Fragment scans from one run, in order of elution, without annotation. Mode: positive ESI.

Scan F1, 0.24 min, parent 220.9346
{203.0396, 12}  {178.0645, 35}
{177.0611, 100}  {160.0544, 42}
{159.0505, 43}  {104.9923, 18}
{90.9766, 98}  {87.9770, 21}
{80.9480, 23}  {62.9821, 14}

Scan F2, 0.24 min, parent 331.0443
{331.0490, 36}  {287.0544, 68}
{269.0447, 23}  {243.0654, 46}
{225.0549, 47}  {98.9190, 21}
{96.9216, 49}  {82.9450, 75}
{80.9480, 100}  {56.9652, 31}

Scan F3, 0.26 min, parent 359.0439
{359.0437, 100}  {301.0377, 14}
{287.0587, 17}  {269.0482, 58}
{257.0483, 9}  {255.0327, 9}
{204.0244, 15}  {199.9905, 20}
{132.0031, 10}  {62.9821, 11}

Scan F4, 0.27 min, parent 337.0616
{337.0615, 100}  {279.0560, 19}
{247.0663, 7}  {217.0560, 7}
{204.0243, 30}  {203.0765, 16}
{175.0453, 9}  {146.0188, 6}
{138.0525, 7}  {132.0031, 19}

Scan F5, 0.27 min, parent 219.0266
{202.0574, 3}  {177.0609, 23}
{159.0506, 35}  {116.9861, 4}
{98.9754, 5}  {90.9767, 26}
{86.9931, 3}  {82.9450, 100}
{80.9479, 5}  {62.9821, 8}

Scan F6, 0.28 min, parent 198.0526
{198.0527, 100}  {181.0589, 1}
{180.0742, 1}  {179.0904, 5}
{153.0636, 2}  {138.0525, 4}
{137.0683, 3}  {126.0315, 1}
{82.9450, 13}  {80.9480, 28}

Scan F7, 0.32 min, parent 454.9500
{454.9505, 8}  {418.9809, 27}
{397.9936, 8}  {397.0408, 4}
{396.9907, 100}  {381.0260, 3}
{352.6848, 2}  {212.9725, 2}
{96.9219, 5}  {80.9479, 48}

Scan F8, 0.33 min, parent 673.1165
{381.0251, 30}  {338.0653, 6}
{337.0619, 100}  {315.0791, 63}
{279.0557, 5}  {204.0240, 11}
{203.0767, 5}  {199.9905, 6}
{132.0031, 2}

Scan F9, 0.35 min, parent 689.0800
{396.9948, 10}  {353.0366, 13}
{316.0819, 5}  {315.0793, 100}
{257.0749, 4}  {182.0425, 2}

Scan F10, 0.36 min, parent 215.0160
{215.0159, 100}  {212.0154, 36}
{206.0692, 5}  {203.0093, 36}
{176.0230, 10}  {102.9701, 8}
{84.9596, 41}  {80.9479, 35}
{72.0809, 21}  {56.9652, 12}

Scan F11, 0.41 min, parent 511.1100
{409.4995, 3}  {331.0444, 100}
{305.0654, 15}  {287.0546, 42}
{269.0442, 6}  {261.0734, 3}
{243.0644, 20}  {225.0548, 18}
{220.7587, 3}  {56.9651, 3}

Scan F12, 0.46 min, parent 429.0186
{331.0446, 100}  {305.0638, 29}
{287.0544, 64}  {285.8521, 4}
{269.0432, 16}  {243.0646, 26}
{225.0545, 29}  {217.0862, 4}
{199.0754, 6}  {56.9653, 6}

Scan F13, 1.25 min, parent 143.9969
{122.0192, 45}  {120.9808, 11}
{120.0235, 44}  {102.9702, 24}
{97.0076, 18}  {84.9598, 100}
{78.9973, 3}  {56.9652, 3}

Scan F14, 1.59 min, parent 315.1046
{216.1231, 100}  {176.0911, 19}
{135.9756, 15}  {95.9822, 18}
{87.8840, 15}  {71.0354, 15}

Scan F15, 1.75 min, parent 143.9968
{122.0191, 49}  {120.9807, 11}
{120.0235, 47}  {102.9702, 24}
{102.0131, 5}  {97.0075, 18}
{84.9597, 100}  {78.9971, 3}

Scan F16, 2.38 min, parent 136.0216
{136.0215, 100}  {124.0731, 3}
{117.0691, 2}  {107.0854, 3}
{98.0705, 2}  {94.0649, 3}
{91.0539, 6}  {79.0544, 3}
{67.0545, 2}  {65.0100, 2}

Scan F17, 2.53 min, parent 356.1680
{356.1692, 100}  {224.5639, 2}
{119.6632, 2}  {115.4462, 2}
{73.6903, 2}  {72.2384, 2}
{55.5830, 2}

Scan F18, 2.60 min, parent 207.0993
{207.0990, 44}  {149.0590, 4}
{143.9972, 27}  {125.9860, 13}
{120.9808, 5}  {102.9704, 21}
{84.9597, 100}

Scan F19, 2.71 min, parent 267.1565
{267.1559, 100}  {225.9684, 54}
{224.9524, 6}  {220.9063, 6}
{143.0728, 5}  {117.0569, 19}
{56.9326, 4}

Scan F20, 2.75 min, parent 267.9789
{267.9787, 33}  {225.9684, 100}
{224.9731, 3}  {197.9734, 6}
{187.0622, 4}  {145.0520, 6}
{143.0728, 27}  {117.0572, 35}
{90.9454, 3}

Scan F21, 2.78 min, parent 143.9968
{122.0191, 99}  {121.9662, 3}
{120.9806, 14}  {120.0235, 73}
{102.9701, 21}  {102.0129, 4}
{97.0076, 33}  {84.9597, 100}
{78.9971, 5}  {60.9580, 6}

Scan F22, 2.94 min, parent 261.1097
{261.1087, 100}  {215.0226, 26}
{197.0117, 36}

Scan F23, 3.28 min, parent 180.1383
{180.1381, 60}  {152.0226, 2}
{140.0680, 4}  {139.9878, 5}
{134.0122, 29}  {116.9719, 15}
{116.0018, 42}  {97.9913, 40}
{56.9652, 100}

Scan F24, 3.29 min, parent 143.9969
{122.0191, 100}  {120.9809, 9}
{120.0234, 65}  {102.9702, 21}
{102.0131, 5}  {97.0076, 27}
{88.0231, 7}  {84.9597, 99}
{79.0180, 7}  {60.9580, 7}

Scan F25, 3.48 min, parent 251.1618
{251.1612, 100}  {247.0848, 4}
{229.0740, 6}  {119.8663, 3}
{104.8994, 2}  {86.8767, 3}

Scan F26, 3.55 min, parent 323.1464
{323.1457, 100}  {295.1346, 5}
{211.1800, 5}  {107.9532, 5}
{96.9271, 5}

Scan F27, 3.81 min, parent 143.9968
{122.0191, 100}  {120.9807, 7}
{120.0235, 47}  {102.9703, 16}
{97.0076, 21}  {88.0231, 13}
{84.9597, 74}  {79.0180, 19}
{78.9972, 5}  {60.9580, 7}

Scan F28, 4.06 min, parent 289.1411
{289.1405, 100}  {242.9073, 6}
{220.9347, 12}  {192.9892, 6}
{136.0087, 6}  {120.1478, 5}
{90.9765, 53}  {54.9634, 4}

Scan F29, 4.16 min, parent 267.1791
{267.1788, 100}  {225.1120, 1}
{208.1497, 1}  {207.1468, 26}
{204.1747, 1}  {164.1406, 1}
{83.0217, 16}

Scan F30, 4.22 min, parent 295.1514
{295.1506, 100}  {235.1673, 7}
{201.8844, 6}  {109.1191, 6}
{82.9451, 6}

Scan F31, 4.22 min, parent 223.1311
{223.1308, 100}  {164.9218, 8}
{151.0205, 6}  {147.1055, 6}
{95.0857, 11}  {91.0540, 8}
{81.0700, 12}

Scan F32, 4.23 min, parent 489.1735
{472.1608, 4}  {444.1422, 6}
{443.1399, 100}  {425.1292, 42}
{407.1183, 16}  {345.1729, 7}
{327.1624, 5}  {213.9701, 6}
{190.9536, 24}  {172.9426, 23}

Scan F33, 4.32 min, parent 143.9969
{122.0192, 100}  {121.9663, 10}
{120.9807, 8}  {120.0235, 48}
{102.9702, 17}  {97.0076, 21}
{88.0231, 20}  {84.9598, 71}
{79.0180, 28}  {60.9582, 10}

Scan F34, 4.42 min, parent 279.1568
{279.1562, 100}  {149.0238, 6}
{138.0185, 5}  {118.0103, 5}
{80.9478, 38}

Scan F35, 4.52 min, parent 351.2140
{351.2155, 43}  {305.1263, 100}
{287.1163, 86}  {269.1066, 35}
{219.0470, 5}  {90.9770, 5}
{55.9520, 4}

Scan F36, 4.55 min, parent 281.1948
{281.1945, 100}  {221.1626, 15}
{105.8877, 6}  {83.0215, 12}
{82.9450, 10}

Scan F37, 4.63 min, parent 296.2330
{296.2327, 43}  {250.9385, 33}
{232.9281, 57}  {222.9452, 6}
{214.9170, 5}  {204.9330, 11}
{176.9374, 5}  {158.9274, 3}
{114.0661, 100}  {84.9597, 6}

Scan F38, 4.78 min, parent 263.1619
{263.1615, 100}  {232.1332, 11}
{228.2113, 7}  {107.0855, 8}

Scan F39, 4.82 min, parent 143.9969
{122.0192, 100}  {121.9661, 97}
{120.0235, 35}  {102.9701, 16}
{97.0077, 19}  {88.0232, 44}
{84.9598, 70}  {79.0180, 58}
{62.9295, 16}  {60.9580, 12}

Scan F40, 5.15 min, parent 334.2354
{334.2354, 30}  {332.1065, 4}
{317.2648, 9}  {316.2631, 100}
{307.6773, 4}  {288.2662, 6}
{288.2312, 5}  {288.0135, 4}
{87.9761, 4}  {74.8940, 4}

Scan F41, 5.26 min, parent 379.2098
{379.2083, 100}  {333.1575, 91}
{315.1472, 90}  {297.1366, 27}
{290.1875, 7}  {126.8921, 6}
{66.9979, 5}

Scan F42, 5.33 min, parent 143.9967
{122.0191, 78}  {121.9661, 100}
{120.0236, 25}  {102.9702, 16}
{97.0077, 13}  {88.0231, 35}
{84.9597, 63}  {79.0180, 69}
{62.9295, 14}  {60.9581, 13}

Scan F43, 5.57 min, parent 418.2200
{140.0376, 7}  {121.0922, 19}
{120.0888, 68}  {119.0855, 100}

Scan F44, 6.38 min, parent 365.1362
{365.1368, 100}  {343.1561, 13}
{143.8263, 5}  {118.9095, 6}
{113.1117, 6}  {69.9936, 5}
{59.9293, 6}

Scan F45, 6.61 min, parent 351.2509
{351.2503, 100}  {340.8095, 6}
{311.1894, 18}  {225.8645, 5}
{216.8357, 6}  {156.9313, 5}
{136.0177, 6}  {116.9803, 5}

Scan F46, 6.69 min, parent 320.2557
{320.2561, 100}  {125.5222, 7}
{111.5594, 6}  {111.3932, 6}
{78.5714, 8}  {74.6101, 6}
{70.7462, 6}  {66.2413, 5}
{65.4541, 6}  {51.7239, 5}

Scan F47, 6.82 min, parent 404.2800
{404.2828, 10}  {345.2364, 11}
{152.8667, 2}  {141.0410, 3}
{140.0374, 100}  {92.1294, 2}
{81.0698, 3}  {80.9480, 3}
{69.0337, 2}  {60.8875, 2}

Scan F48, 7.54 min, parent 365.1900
{342.1731, 4}  {319.1566, 85}
{302.1500, 7}  {301.1456, 100}
{299.1302, 26}  {297.1149, 6}
{283.1353, 15}  {281.1189, 33}
{279.1040, 14}  {72.9373, 5}

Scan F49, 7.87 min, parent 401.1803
{344.2270, 15}  {343.2214, 100}
{311.2946, 36}  {213.1030, 7}
{141.9515, 8}

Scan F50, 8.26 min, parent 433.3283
{433.3289, 32}  {352.1918, 6}
{347.1885, 49}  {329.1772, 100}
{311.1664, 9}  {309.1505, 14}
{307.1343, 7}  {208.1423, 6}
{177.8066, 5}  {108.0920, 7}

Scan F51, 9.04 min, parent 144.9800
{144.9819, 4}  {121.9660, 100}
{120.9647, 3}  {103.9554, 10}
{62.9294, 19}

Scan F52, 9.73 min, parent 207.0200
{184.0015, 14}  {165.9909, 7}
{156.9906, 5}  {133.9746, 42}
{116.9721, 5}  {115.9641, 100}

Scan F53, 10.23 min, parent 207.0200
{184.0012, 14}  {165.9908, 3}
{156.9905, 3}  {133.9746, 38}
{116.9720, 5}  {115.9640, 100}

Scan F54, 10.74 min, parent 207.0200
{184.0005, 10}  {165.9906, 7}
{156.9902, 2}  {133.9745, 33}
{116.9717, 7}  {115.9640, 100}

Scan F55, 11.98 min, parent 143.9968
{122.0192, 35}  {121.9662, 90}
{120.9649, 19}  {102.9703, 15}
{88.0232, 66}  {84.9598, 65}
{79.0181, 100}  {70.0129, 15}
{62.9295, 20}  {56.9653, 15}

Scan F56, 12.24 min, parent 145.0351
{145.0352, 2}  {122.0191, 100}
{121.9660, 36}  {103.9556, 4}
{102.9703, 3}  {99.0439, 2}
{97.0076, 10}  {84.9597, 14}
{62.9294, 8}

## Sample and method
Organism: Homo sapiens
Acquired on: Q Exactive
Time: Visit1
Method: C18 positive mode Q Exactive
Sampling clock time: 11:15
Extract: methanol-water (4:1)
Clinical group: sleep deprivation
Material: blood plasma
Project: ONR Primary - Human-Plasma
